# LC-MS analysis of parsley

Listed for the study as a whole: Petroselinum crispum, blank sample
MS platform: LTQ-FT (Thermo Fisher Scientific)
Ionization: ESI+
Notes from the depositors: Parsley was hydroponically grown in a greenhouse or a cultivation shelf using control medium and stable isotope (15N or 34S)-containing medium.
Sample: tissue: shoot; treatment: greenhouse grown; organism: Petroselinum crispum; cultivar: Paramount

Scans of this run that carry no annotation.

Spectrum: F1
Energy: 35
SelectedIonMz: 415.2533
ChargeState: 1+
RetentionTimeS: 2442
MZ: [132.8657, 146.9791, 207.1190, 219.0593, 251.1427, 253.0828, 256.9543, 287.2450, 294.9313, 297.2100, 327.1738, 341.1664, 355.0870, 362.7740, 371.1255, 379.0098, 383.0160, 397.1774]
ab: [12.4, 35.7, 11.9, 6.8, 15.3, 6.9, 7.8, 23.3, 8.6, 8.2, 8.2, 100.0, 11.7, 12.9, 38.6, 15.1, 8.8, 97.9]

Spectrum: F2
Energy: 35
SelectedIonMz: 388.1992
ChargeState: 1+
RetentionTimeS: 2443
MZ: [126.9667, 188.9902, 194.0592, 209.2043, 222.0865, 227.2237, 231.0220, 285.1180, 286.1808, 293.2443, 297.0923, 307.7878, 327.2629, 329.1760, 339.1475, 343.1956, 357.2366, 371.2496]
ab: [8.4, 24.6, 16.1, 9.1, 6.3, 9.1, 24.9, 20.6, 12.7, 8.2, 8.1, 9.2, 61.9, 10.8, 16.4, 98.6, 6.8, 100.0]

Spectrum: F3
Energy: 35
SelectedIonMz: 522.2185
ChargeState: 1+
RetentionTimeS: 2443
MZ: [153.0523, 162.9595, 164.0776, 181.0770, 288.9797, 325.1817, 333.1080, 335.3854, 342.8345, 345.1343, 346.1599, 360.1328, 406.2900, 407.2144, 478.3801, 487.1464, 504.1323, 505.2350]
ab: [5.2, 11.8, 7.6, 100.0, 5.1, 16.1, 55.4, 4.5, 30.8, 6.6, 3.8, 5.5, 4.0, 30.1, 3.7, 4.0, 33.6, 4.0]

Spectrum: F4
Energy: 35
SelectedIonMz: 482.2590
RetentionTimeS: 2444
MZ: [152.9861, 171.0215, 267.0091, 302.1370, 302.9073, 312.6809, 320.2178, 331.0896, 332.8589, 367.0485, 401.2694, 424.1516, 425.3007, 446.1026, 446.8658, 464.3003, 465.4039, 473.2646]
ab: [17.7, 85.5, 6.9, 9.1, 7.6, 10.0, 13.7, 20.9, 21.3, 6.4, 12.1, 24.3, 16.6, 16.0, 9.7, 100.0, 12.9, 6.1]

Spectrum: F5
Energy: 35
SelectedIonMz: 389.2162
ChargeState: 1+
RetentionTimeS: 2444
MZ: [189.1010, 191.0240, 208.9158, 227.1476, 284.8715, 286.0938, 301.1253, 317.1080, 325.1614, 327.1406, 343.2066, 345.3929, 357.2188, 359.1570, 364.8359, 371.2025, 380.2767, 380.9182]
ab: [10.2, 6.8, 10.6, 12.7, 9.9, 16.6, 11.6, 12.6, 8.2, 48.3, 77.1, 7.7, 10.2, 6.7, 6.4, 100.0, 8.4, 14.9]

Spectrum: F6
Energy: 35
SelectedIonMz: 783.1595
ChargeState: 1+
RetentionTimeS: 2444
MZ: [287.0980, 329.1792, 517.1001, 535.0588, 559.1546, 577.1124, 764.9162]
ab: [26.4, 5.5, 6.6, 100.0, 2.9, 4.8, 4.7]

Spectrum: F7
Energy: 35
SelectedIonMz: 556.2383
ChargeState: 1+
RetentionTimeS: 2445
MZ: [324.2686, 342.0291, 359.2387, 360.2188, 377.1459, 396.3542, 412.9129, 423.1273, 441.3729, 469.1749, 491.7347, 503.1581, 509.2689, 513.3716, 532.1046, 538.4252, 539.2512, 540.9407]
ab: [19.7, 23.8, 45.5, 47.6, 17.7, 21.5, 18.8, 19.8, 17.9, 21.4, 31.4, 19.7, 26.1, 25.0, 16.4, 19.9, 100.0, 25.5]

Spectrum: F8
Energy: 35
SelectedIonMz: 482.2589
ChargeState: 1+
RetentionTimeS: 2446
MZ: [153.1457, 170.9462, 215.1363, 284.7720, 290.8762, 303.2724, 320.2956, 330.9327, 333.1860, 349.2302, 401.0472, 406.4303, 424.1153, 425.1976, 436.4355, 446.1349, 464.1833, 465.2256]
ab: [17.3, 98.4, 6.4, 7.1, 5.7, 8.3, 17.7, 17.0, 10.8, 5.9, 11.7, 8.0, 32.9, 14.9, 6.1, 11.5, 100.0, 11.6]

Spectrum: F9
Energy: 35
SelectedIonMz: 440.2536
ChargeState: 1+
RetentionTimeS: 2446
MZ: [146.9595, 204.0516, 220.1309, 275.1951, 276.2935, 277.2572, 294.2523, 422.3080, 423.3651]
ab: [16.7, 100.0, 6.1, 2.6, 3.2, 2.7, 56.6, 11.9, 27.4]

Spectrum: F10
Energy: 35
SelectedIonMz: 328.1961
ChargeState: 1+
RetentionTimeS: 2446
MZ: [264.8550, 311.0591]
ab: [3.8, 100.0]

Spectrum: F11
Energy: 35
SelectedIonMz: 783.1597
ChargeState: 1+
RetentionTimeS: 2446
MZ: [287.0933, 288.1853, 329.1820, 330.1808, 353.2366, 517.0389, 518.2444, 535.2142, 536.1135, 560.1301, 578.1893, 748.1832, 766.2160]
ab: [24.1, 17.3, 6.9, 5.1, 2.2, 6.0, 10.6, 54.9, 100.0, 6.7, 6.5, 4.0, 9.5]

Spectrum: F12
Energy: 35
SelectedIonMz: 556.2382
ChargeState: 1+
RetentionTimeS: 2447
MZ: [330.0410, 342.2363, 359.2197, 360.1494, 365.2819, 392.4332, 395.1943, 436.3308, 468.8701, 495.2676, 503.1673, 520.5812, 521.5414, 529.2036, 538.1667, 539.2697, 541.2026, 547.8045]
ab: [8.5, 16.2, 17.1, 32.4, 12.4, 14.3, 23.4, 36.2, 9.9, 9.1, 9.8, 18.8, 10.0, 11.9, 10.0, 100.0, 8.3, 12.3]

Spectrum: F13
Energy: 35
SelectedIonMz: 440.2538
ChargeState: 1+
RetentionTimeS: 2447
MZ: [146.9314, 204.0586, 220.1183, 276.2174, 277.2748, 294.2088, 422.3645, 423.2678]
ab: [15.9, 100.0, 6.0, 2.8, 3.8, 54.7, 12.1, 24.2]

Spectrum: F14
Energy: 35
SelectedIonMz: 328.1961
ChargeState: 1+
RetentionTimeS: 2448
MZ: [264.9276, 311.0648]
ab: [3.5, 100.0]

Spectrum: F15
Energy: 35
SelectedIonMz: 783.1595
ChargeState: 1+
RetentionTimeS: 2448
MZ: [287.0951, 288.1629, 329.1433, 330.1983, 396.2716, 450.0621, 500.1686, 517.0635, 518.1118, 535.2613, 536.0992, 559.3856, 560.2170, 576.9235, 578.0976, 748.0910, 765.5683, 766.2281]
ab: [29.1, 21.0, 5.3, 6.6, 2.9, 3.2, 2.4, 3.3, 12.1, 65.1, 100.0, 3.9, 7.8, 2.0, 10.8, 6.6, 2.3, 12.8]

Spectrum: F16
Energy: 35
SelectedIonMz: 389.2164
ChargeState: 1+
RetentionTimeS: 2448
MZ: [148.8151, 187.1046, 188.8233, 210.1188, 215.0790, 246.9588, 280.1955, 284.0299, 319.0212, 328.2789, 336.2737, 336.9410, 354.3066, 354.9876, 372.0903, 373.1634, 375.9156, 381.4720]
ab: [6.3, 6.0, 5.3, 10.2, 14.8, 14.7, 7.1, 28.5, 47.2, 12.3, 10.2, 62.2, 27.6, 11.3, 100.0, 7.4, 6.2, 7.6]

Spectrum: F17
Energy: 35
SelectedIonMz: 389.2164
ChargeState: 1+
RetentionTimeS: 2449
MZ: [195.0825, 210.2470, 223.2095, 228.2905, 229.0032, 284.1779, 301.8063, 308.7405, 318.8774, 337.0054, 340.2574, 346.2273, 352.0522, 355.0771, 372.0951, 373.1390, 374.8246, 380.7460]
ab: [9.4, 17.5, 10.9, 11.2, 9.2, 22.2, 8.6, 12.3, 48.8, 36.5, 8.8, 12.6, 11.5, 19.3, 100.0, 14.4, 8.8, 22.2]

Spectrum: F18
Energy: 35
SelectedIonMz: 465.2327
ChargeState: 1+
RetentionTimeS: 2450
MZ: [285.2196, 293.8668, 301.2205, 303.0688, 315.3025, 345.1289, 379.0485, 404.3244, 406.6518, 407.2601, 408.3626, 429.1758, 430.1392, 436.3490, 441.0390, 447.1554, 448.0870, 455.9140]
ab: [3.8, 2.8, 3.1, 18.1, 3.9, 6.9, 2.4, 2.3, 22.2, 100.0, 10.3, 9.0, 2.4, 2.2, 2.2, 35.8, 6.8, 3.5]

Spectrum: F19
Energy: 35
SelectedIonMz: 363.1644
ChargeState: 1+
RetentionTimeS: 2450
MZ: [183.0365, 270.9804, 273.2860, 274.1580, 305.1643, 317.2218, 327.0300, 335.1881, 336.1593, 345.1348, 349.2373, 354.1710]
ab: [16.5, 2.4, 3.4, 2.0, 6.8, 22.6, 11.3, 4.6, 3.3, 100.0, 3.2, 2.0]

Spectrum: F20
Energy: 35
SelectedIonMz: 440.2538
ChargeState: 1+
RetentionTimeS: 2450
MZ: [146.9849, 148.0355, 204.0667, 205.0849, 220.0531, 221.1913, 276.2239, 277.2461, 294.2250, 295.2761, 422.4672, 423.3070, 424.3408]
ab: [16.7, 6.3, 100.0, 48.3, 5.9, 3.9, 3.9, 3.8, 42.9, 34.0, 5.3, 23.3, 26.8]

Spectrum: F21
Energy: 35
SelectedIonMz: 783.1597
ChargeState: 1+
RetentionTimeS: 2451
MZ: [287.0803, 288.0435, 289.0847, 329.0023, 330.1056, 331.1659, 517.1469, 519.1924, 535.0503, 536.2752, 537.1057, 560.0809, 561.1001, 578.1974, 579.0850, 749.2126, 766.3312, 767.2638]
ab: [29.7, 22.7, 13.6, 7.7, 4.6, 5.1, 5.1, 14.8, 36.3, 74.8, 100.0, 4.3, 7.0, 4.0, 8.2, 3.5, 3.1, 13.6]

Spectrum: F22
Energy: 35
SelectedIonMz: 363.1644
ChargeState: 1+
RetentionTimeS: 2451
MZ: [109.0995, 145.1758, 155.1239, 163.0317, 182.9398, 201.0733, 216.9049, 276.1017, 296.7826, 303.3511, 305.1879, 317.1589, 327.3932, 335.2375, 345.2133, 346.1462]
ab: [2.2, 2.4, 6.4, 2.8, 22.7, 13.0, 2.6, 2.0, 2.6, 3.4, 13.1, 28.9, 5.5, 3.7, 100.0, 2.1]

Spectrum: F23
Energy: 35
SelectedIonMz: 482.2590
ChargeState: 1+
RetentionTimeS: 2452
MZ: [171.0884, 171.9447, 217.0575, 321.2367, 331.9443, 363.1109, 391.4403, 424.0410, 425.2910, 429.1672, 447.1473, 451.2918, 452.1680, 465.1833, 465.9209, 474.0706]
ab: [6.7, 5.4, 2.4, 8.5, 2.9, 3.4, 3.0, 3.3, 2.7, 2.4, 28.2, 2.9, 2.9, 100.0, 4.5, 2.0]

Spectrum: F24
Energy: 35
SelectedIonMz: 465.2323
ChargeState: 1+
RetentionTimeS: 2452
MZ: [135.1486, 285.1932, 289.0253, 301.1919, 302.1698, 303.1528, 333.0681, 345.2414, 363.4317, 399.3081, 406.3113, 407.2866, 408.3475, 419.0639, 429.0540, 447.1387, 447.9318, 456.8227]
ab: [4.2, 15.0, 4.4, 7.0, 7.5, 17.9, 4.7, 5.0, 4.4, 4.2, 25.2, 100.0, 6.2, 9.5, 16.5, 69.4, 19.3, 16.2]

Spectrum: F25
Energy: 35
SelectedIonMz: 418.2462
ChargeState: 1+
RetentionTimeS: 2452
MZ: [146.9598, 217.1281, 255.9654, 262.8632, 272.2262, 297.0840, 301.2742, 337.3518, 365.0509, 374.2963, 381.8682, 382.9275, 386.4131, 387.2333, 400.1968, 408.7331, 409.4561]
ab: [3.8, 2.8, 28.4, 2.3, 5.9, 4.0, 3.5, 2.1, 100.0, 6.6, 2.4, 17.5, 9.6, 4.0, 23.4, 3.6, 2.8]

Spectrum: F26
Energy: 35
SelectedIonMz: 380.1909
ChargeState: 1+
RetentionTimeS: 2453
MZ: [180.9532, 206.0434, 228.0497, 248.2995, 264.0159, 291.3159, 298.2629, 318.0662, 319.3740, 320.2852, 337.1971, 338.2831, 344.3434, 353.2643, 362.3344, 363.0700, 365.1270, 371.7447]
ab: [7.5, 9.7, 19.8, 8.0, 10.2, 8.2, 12.2, 9.9, 22.3, 34.8, 11.3, 100.0, 22.1, 24.2, 56.7, 15.5, 8.6, 10.4]

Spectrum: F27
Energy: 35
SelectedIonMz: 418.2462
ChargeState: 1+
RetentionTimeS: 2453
MZ: [225.2249, 255.9841, 261.7646, 266.9952, 272.2842, 336.0971, 337.0797, 340.1536, 351.7876, 365.1107, 374.1320, 382.0503, 383.1315, 388.3254, 400.0052, 401.1708, 401.8187, 407.6855]
ab: [2.8, 31.3, 2.6, 2.6, 3.1, 9.4, 4.3, 4.2, 8.9, 100.0, 4.6, 11.4, 8.8, 3.9, 24.3, 2.8, 3.0, 6.2]

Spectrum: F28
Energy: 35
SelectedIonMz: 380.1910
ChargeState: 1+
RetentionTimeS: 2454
MZ: [136.9721, 206.1944, 240.3028, 247.2363, 251.1218, 290.2072, 307.2715, 319.1914, 320.2820, 338.2199, 347.1028, 350.3179, 352.2839, 353.1421, 362.1066, 363.7326, 365.2238, 371.1999]
ab: [18.5, 10.7, 10.8, 8.8, 8.6, 9.0, 9.1, 13.3, 39.4, 100.0, 8.8, 9.7, 39.8, 12.4, 84.5, 31.0, 15.5, 22.6]

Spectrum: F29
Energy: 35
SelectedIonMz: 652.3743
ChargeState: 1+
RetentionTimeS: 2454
MZ: [309.1342, 385.2596, 429.2025, 473.1496]
ab: [2.2, 2.8, 2.6, 100.0]

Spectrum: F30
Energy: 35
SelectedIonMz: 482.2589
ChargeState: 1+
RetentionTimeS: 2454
MZ: [170.9186, 172.0405, 303.2597, 320.1340, 321.2845, 331.7422, 367.2547, 391.3134, 397.2681, 411.2772, 418.1278, 419.1666, 423.0348, 439.2507, 447.2559, 452.8982, 465.1725, 466.0918]
ab: [3.8, 2.5, 3.2, 2.1, 7.5, 3.4, 2.7, 3.7, 2.2, 2.3, 2.4, 2.3, 3.6, 5.8, 25.5, 2.3, 100.0, 2.2]

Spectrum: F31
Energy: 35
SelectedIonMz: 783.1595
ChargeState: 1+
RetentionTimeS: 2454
MZ: [287.0992, 288.0914, 289.1085, 329.2214, 330.2369, 331.0891, 517.1020, 518.3912, 519.2649, 535.1310, 536.1538, 537.1639, 560.0834, 561.1985, 578.1313, 579.0956, 749.1522, 766.9272]
ab: [33.9, 20.5, 12.8, 4.8, 4.9, 3.1, 5.8, 4.6, 12.1, 39.3, 46.3, 100.0, 3.2, 5.0, 2.8, 8.9, 5.8, 18.7]

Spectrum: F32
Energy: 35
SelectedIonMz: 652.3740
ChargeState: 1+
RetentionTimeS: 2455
MZ: [265.0625, 309.1494, 385.2550, 429.1891, 473.1366]
ab: [2.1, 3.0, 2.9, 2.2, 100.0]

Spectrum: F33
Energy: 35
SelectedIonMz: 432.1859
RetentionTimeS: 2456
MZ: [249.8455, 273.2179, 279.2608, 289.9992, 291.2193, 330.9762, 333.6613, 360.8136, 366.0919, 367.2864, 377.7332, 378.6885, 388.1772, 400.1638, 402.9246, 414.2567, 415.1421, 423.6882]
ab: [10.8, 9.0, 21.7, 10.4, 36.0, 22.4, 11.7, 10.8, 18.1, 30.3, 19.8, 9.4, 42.8, 29.1, 19.4, 100.0, 52.6, 22.9]

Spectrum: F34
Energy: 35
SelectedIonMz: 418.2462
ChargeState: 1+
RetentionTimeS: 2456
MZ: [365.1562, 366.1495, 383.1952, 383.8176, 401.2322]
ab: [13.6, 100.0, 2.8, 8.5, 7.4]

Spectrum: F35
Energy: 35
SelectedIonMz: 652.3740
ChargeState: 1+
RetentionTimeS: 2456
MZ: [265.0245, 430.2900, 473.2054, 474.1785, 635.2249]
ab: [2.4, 2.1, 63.4, 100.0, 2.1]

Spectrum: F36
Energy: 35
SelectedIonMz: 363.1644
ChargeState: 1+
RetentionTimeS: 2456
MZ: [145.0840, 147.0555, 188.9194, 191.0334, 203.0766, 235.0450, 277.0824, 286.1430, 295.1625, 297.0972, 305.0488, 307.1873, 308.9465, 319.0952, 321.2773, 337.1584, 347.0645, 348.2758]
ab: [8.9, 100.0, 19.3, 23.4, 13.4, 29.5, 10.8, 3.6, 3.3, 3.5, 7.6, 25.2, 4.7, 3.1, 13.5, 11.7, 10.9, 4.1]

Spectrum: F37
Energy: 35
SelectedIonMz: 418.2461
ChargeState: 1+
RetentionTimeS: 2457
MZ: [366.0590, 383.0259, 383.7664, 401.1002]
ab: [100.0, 4.0, 8.7, 4.5]

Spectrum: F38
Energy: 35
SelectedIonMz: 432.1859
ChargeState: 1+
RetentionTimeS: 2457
MZ: [147.0155, 149.0841, 213.8542, 248.8892, 252.2003, 257.0377, 284.1169, 361.1456, 365.2026, 372.2072, 379.1762, 384.9908, 386.3219, 387.3114, 390.4341, 396.2020, 414.3759, 415.2790]
ab: [14.9, 34.9, 10.1, 42.9, 28.6, 30.4, 21.9, 41.3, 20.3, 17.9, 29.0, 14.7, 11.3, 12.1, 42.9, 41.8, 75.9, 100.0]

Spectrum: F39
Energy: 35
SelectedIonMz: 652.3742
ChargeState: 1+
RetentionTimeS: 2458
MZ: [309.0428, 310.0754, 385.1494, 386.2060, 430.2702, 473.2024, 474.2380]
ab: [2.5, 2.0, 2.4, 2.2, 2.3, 65.0, 100.0]

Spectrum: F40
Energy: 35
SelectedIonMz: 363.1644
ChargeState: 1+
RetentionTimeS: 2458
MZ: [145.0690, 146.9738, 189.1334, 191.0432, 201.0070, 203.1205, 233.1049, 234.9980, 277.0272, 279.2829, 307.2216, 321.3469, 337.0497, 347.1851, 355.8401]
ab: [13.1, 100.0, 23.5, 29.1, 2.2, 3.6, 3.0, 44.6, 10.5, 2.3, 8.4, 4.4, 6.1, 23.3, 2.5]

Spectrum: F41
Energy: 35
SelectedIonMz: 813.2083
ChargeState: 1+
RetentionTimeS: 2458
MZ: [271.0906, 433.1208, 475.1790, 519.1545, 565.1426, 595.2007, 637.1089, 651.1584, 663.1072, 681.1068, 727.1438, 769.0972, 795.1383]
ab: [77.9, 99.7, 2.0, 12.1, 7.1, 10.6, 8.1, 6.8, 3.4, 100.0, 11.2, 2.6, 3.6]

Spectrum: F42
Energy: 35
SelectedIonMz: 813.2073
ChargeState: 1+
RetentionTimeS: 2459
MZ: [271.1443, 433.0777, 519.1176, 565.2041, 595.0948, 637.1515, 651.1771, 663.1695, 681.0861, 726.9905, 769.1619, 795.0464]
ab: [75.4, 97.3, 10.1, 6.3, 12.2, 6.5, 7.9, 3.7, 100.0, 12.6, 2.7, 2.9]

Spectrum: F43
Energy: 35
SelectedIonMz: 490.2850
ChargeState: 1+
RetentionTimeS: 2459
MZ: [455.1066, 473.1716]
ab: [8.3, 100.0]

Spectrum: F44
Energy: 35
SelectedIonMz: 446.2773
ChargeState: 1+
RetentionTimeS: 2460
MZ: [146.9845, 235.0017, 365.1441]
ab: [6.4, 4.3, 100.0]

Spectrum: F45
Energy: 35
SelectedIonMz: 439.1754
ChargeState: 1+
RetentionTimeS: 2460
MZ: [290.2695, 421.2415, 430.1909]
ab: [2.9, 100.0, 2.5]

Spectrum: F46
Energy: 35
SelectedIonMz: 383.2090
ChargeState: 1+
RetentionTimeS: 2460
MZ: [163.1216, 206.9854, 243.9569, 277.2976, 293.3224, 299.1653, 307.2670, 313.2132, 323.1980, 335.3953, 337.1666, 337.9844, 353.2984, 356.3722, 365.1303, 368.2744, 373.7928, 380.3280]
ab: [28.7, 17.3, 40.6, 21.7, 22.2, 51.3, 46.5, 91.9, 35.1, 25.2, 99.4, 27.8, 47.4, 22.2, 100.0, 28.5, 21.8, 16.3]

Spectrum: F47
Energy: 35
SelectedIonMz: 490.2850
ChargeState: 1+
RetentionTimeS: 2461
MZ: [455.1936, 473.1714]
ab: [6.8, 100.0]

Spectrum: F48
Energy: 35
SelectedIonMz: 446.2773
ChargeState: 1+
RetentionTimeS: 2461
MZ: [146.9438, 234.9265, 365.1178]
ab: [5.9, 5.4, 100.0]

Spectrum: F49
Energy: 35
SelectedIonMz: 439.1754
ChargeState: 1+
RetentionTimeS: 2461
MZ: [290.1444, 397.2515, 421.2665]
ab: [4.2, 2.4, 100.0]

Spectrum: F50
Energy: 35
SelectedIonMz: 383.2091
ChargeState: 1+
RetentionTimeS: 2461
MZ: [174.9734, 176.0315, 178.0730, 203.0244, 282.9374, 291.2908, 294.3118, 303.1593, 308.3230, 315.3420, 324.7025, 336.2715, 337.1911, 339.0968, 347.0309, 353.2325, 355.3011, 365.0448]
ab: [29.1, 28.2, 24.3, 53.7, 53.2, 77.0, 24.3, 53.2, 51.7, 27.8, 24.3, 30.3, 50.2, 41.5, 100.0, 35.7, 76.1, 32.0]

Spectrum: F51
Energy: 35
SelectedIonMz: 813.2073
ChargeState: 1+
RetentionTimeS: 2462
MZ: [271.0759, 272.0538, 433.1039, 434.1561, 519.0512, 520.1714, 566.2382, 595.0709, 596.1768, 638.2044, 652.0971, 664.1804, 681.0860, 682.1158, 726.9865, 728.1274, 770.1407, 796.1669]
ab: [54.9, 35.4, 52.3, 62.4, 3.5, 6.5, 3.9, 4.6, 10.4, 7.9, 7.3, 2.8, 24.2, 100.0, 2.8, 13.3, 3.6, 2.7]

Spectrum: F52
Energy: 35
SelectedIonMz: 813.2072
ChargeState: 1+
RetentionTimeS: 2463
MZ: [271.0864, 272.0938, 433.0881, 434.0863, 519.1777, 520.1406, 566.2005, 595.0894, 596.1353, 638.2510, 651.1255, 652.1124, 664.2125, 681.1304, 682.1205, 727.1838, 728.0872, 770.3390]
ab: [59.8, 38.5, 55.6, 63.0, 4.0, 7.2, 4.6, 4.6, 9.7, 8.4, 3.5, 7.3, 2.8, 30.2, 100.0, 3.4, 12.4, 2.8]

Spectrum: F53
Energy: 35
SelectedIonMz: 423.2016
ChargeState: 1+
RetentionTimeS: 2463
MZ: [405.2115, 406.3170]
ab: [100.0, 6.5]

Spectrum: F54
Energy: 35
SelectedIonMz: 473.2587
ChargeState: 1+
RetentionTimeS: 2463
MZ: [146.9545, 177.1018, 190.9200, 207.2439, 221.1086, 235.0287, 265.0139, 279.0176, 309.2177, 323.0608, 341.1412, 367.0833, 371.3725, 397.0462, 410.9149, 427.2481, 429.1192, 455.2344]
ab: [31.7, 45.0, 19.7, 9.9, 14.6, 44.9, 26.8, 51.9, 20.0, 23.3, 16.6, 24.0, 15.3, 9.7, 10.1, 27.4, 48.0, 100.0]

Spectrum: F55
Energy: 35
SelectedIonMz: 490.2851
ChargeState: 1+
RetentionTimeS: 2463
MZ: [315.1885, 456.2527, 474.1199]
ab: [2.3, 4.0, 100.0]

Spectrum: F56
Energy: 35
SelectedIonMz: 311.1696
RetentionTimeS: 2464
MZ: [103.0364, 146.8771, 160.9279, 182.8770, 187.1471, 190.1862, 191.0276, 209.1520, 212.1520, 235.0342, 251.2391, 253.0750, 264.9820, 279.2197, 281.1351, 283.1553, 293.3021, 296.3262]
ab: [27.9, 20.4, 5.9, 8.5, 13.0, 13.0, 8.6, 8.1, 6.6, 10.0, 6.1, 17.6, 81.6, 100.0, 13.3, 46.3, 48.5, 23.8]

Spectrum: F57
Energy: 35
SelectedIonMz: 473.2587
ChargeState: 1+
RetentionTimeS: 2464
MZ: [146.9808, 176.9759, 191.0441, 207.0656, 220.9996, 235.0323, 265.1717, 279.0788, 309.2033, 323.1093, 353.0510, 367.0309, 371.0750, 385.2120, 411.1878, 427.1628, 429.2073, 455.0943]
ab: [24.6, 31.8, 25.4, 13.4, 26.8, 35.0, 23.6, 30.2, 16.1, 29.9, 12.9, 27.9, 14.2, 32.5, 10.3, 19.5, 35.2, 100.0]

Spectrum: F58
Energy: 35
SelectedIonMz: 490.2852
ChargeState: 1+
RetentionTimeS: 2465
MZ: [456.2536, 473.4415, 474.1894]
ab: [5.6, 11.7, 100.0]

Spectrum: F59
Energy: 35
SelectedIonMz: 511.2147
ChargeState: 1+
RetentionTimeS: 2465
MZ: [453.2791, 454.3350, 474.3118, 475.2673, 492.3284, 493.2124, 494.1995]
ab: [100.0, 3.0, 3.9, 2.5, 10.9, 5.0, 3.1]

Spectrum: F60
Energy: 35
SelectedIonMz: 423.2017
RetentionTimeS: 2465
MZ: [405.2645, 406.2650]
ab: [100.0, 6.1]

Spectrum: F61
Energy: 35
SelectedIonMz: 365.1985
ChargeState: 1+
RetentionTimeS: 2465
MZ: [145.0202, 145.9777, 147.0349, 147.9896, 188.8834, 190.0135, 190.9687, 192.0876, 204.0850, 234.0468, 236.0000, 263.0048, 278.1520, 322.3564, 324.0586, 339.2479, 348.0776, 348.7872]
ab: [10.3, 8.0, 100.0, 57.9, 14.2, 22.8, 19.0, 18.5, 6.7, 13.8, 28.1, 6.6, 17.0, 10.0, 6.2, 8.9, 36.1, 8.0]

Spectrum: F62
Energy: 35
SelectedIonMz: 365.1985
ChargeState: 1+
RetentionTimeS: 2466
MZ: [103.9362, 147.0185, 147.9843, 189.0491, 190.0602, 190.9521, 192.0349, 234.2082, 236.1277, 274.0907, 278.1159, 280.1534, 284.1091, 322.2640, 329.2295, 336.0765, 343.1714, 348.2941]
ab: [4.3, 100.0, 86.4, 9.6, 32.5, 19.0, 16.3, 28.6, 21.0, 7.1, 10.6, 14.0, 7.1, 12.2, 5.6, 8.4, 4.2, 29.2]

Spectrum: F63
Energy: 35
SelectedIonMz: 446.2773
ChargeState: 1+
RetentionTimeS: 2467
MZ: [146.9733, 147.9877, 235.9750, 365.1938, 366.1235, 429.2063]
ab: [4.2, 3.0, 3.1, 16.7, 100.0, 2.4]

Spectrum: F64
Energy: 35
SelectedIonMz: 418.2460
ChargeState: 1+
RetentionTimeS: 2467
MZ: [365.2869, 366.3132, 367.1073, 383.0788, 383.9525, 384.8354]
ab: [11.1, 38.5, 100.0, 2.8, 7.6, 9.1]

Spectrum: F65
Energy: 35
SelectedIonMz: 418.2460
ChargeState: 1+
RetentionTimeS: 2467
MZ: [365.1136, 366.3696, 367.1018, 383.9742, 384.7901, 402.3877]
ab: [6.1, 28.3, 100.0, 5.8, 11.2, 2.5]

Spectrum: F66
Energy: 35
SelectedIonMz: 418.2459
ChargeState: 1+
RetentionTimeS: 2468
MZ: [365.0816, 366.3343, 367.1859, 384.6895, 402.2225]
ab: [6.4, 37.5, 100.0, 10.9, 3.1]

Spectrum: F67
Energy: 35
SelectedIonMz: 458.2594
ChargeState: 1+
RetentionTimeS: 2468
MZ: [132.9682, 279.1344, 440.1556]
ab: [2.2, 100.0, 2.5]

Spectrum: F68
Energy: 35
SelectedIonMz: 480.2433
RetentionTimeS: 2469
MZ: [150.9847, 255.1387, 258.9691, 272.9980, 282.9697, 299.2506, 306.2486, 318.2964, 348.1286, 408.1667, 437.8675, 444.3174, 445.0775, 448.4677, 452.1151, 462.1648, 463.7713, 471.1898]
ab: [6.9, 5.4, 6.5, 5.2, 7.3, 9.4, 8.1, 24.4, 5.8, 7.2, 6.8, 15.1, 6.7, 5.1, 16.3, 100.0, 8.6, 13.7]

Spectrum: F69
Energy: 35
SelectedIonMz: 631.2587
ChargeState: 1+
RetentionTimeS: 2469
MZ: [328.3917, 419.2952, 451.1649, 452.6578, 455.3293, 468.2827, 469.3154, 498.4835, 499.3124, 502.3354, 510.3137, 587.2693, 594.6791, 595.6133, 602.6592, 613.1790, 614.3521, 621.8707]
ab: [5.3, 10.9, 6.1, 7.0, 12.4, 5.7, 18.1, 5.6, 6.3, 8.0, 6.9, 24.8, 7.8, 11.5, 7.3, 100.0, 12.0, 17.8]

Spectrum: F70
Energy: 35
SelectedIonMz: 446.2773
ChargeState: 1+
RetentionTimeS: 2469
MZ: [146.8781, 148.0582, 235.8966, 365.1579, 366.0935, 429.3530]
ab: [4.0, 3.7, 2.3, 14.3, 100.0, 2.3]

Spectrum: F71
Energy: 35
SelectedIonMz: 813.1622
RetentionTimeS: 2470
MZ: [271.0619, 317.1024, 359.1982, 433.1010, 479.1380, 519.0769, 547.2389, 565.0979, 589.2762, 595.1400, 607.1341, 637.1141, 651.1924, 663.1247, 681.0783, 726.9787, 769.0821, 795.1238]
ab: [66.9, 19.5, 5.2, 83.2, 2.5, 9.0, 7.2, 100.0, 2.8, 9.1, 4.4, 6.0, 7.7, 3.3, 92.0, 10.5, 2.2, 7.0]

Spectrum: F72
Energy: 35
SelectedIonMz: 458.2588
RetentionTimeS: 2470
MZ: [133.0026, 279.0453]
ab: [2.8, 100.0]

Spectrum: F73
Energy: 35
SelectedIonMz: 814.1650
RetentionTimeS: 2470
MZ: [271.0587, 272.1347, 317.1127, 433.0441, 434.1068, 519.0287, 520.2400, 565.0594, 566.1218, 595.1845, 596.1663, 638.2010, 652.1577, 681.1861, 682.1521, 727.2283, 728.1913, 796.1894]
ab: [93.0, 40.1, 9.3, 90.7, 86.2, 8.5, 7.4, 29.7, 46.9, 10.4, 9.3, 8.0, 9.3, 66.7, 100.0, 7.4, 14.6, 9.2]

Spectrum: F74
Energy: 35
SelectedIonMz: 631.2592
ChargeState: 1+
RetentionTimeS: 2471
MZ: [228.8675, 406.9557, 455.2468, 466.1739, 469.1101, 498.7542, 499.4549, 507.3371, 569.1807, 581.4885, 584.0229, 585.3771, 588.6805, 595.2002, 598.5708, 613.3372, 614.3035, 621.5033]
ab: [5.8, 6.5, 29.0, 7.2, 19.6, 11.3, 8.5, 9.6, 9.3, 10.6, 7.3, 6.9, 7.5, 17.2, 5.9, 100.0, 21.9, 6.9]
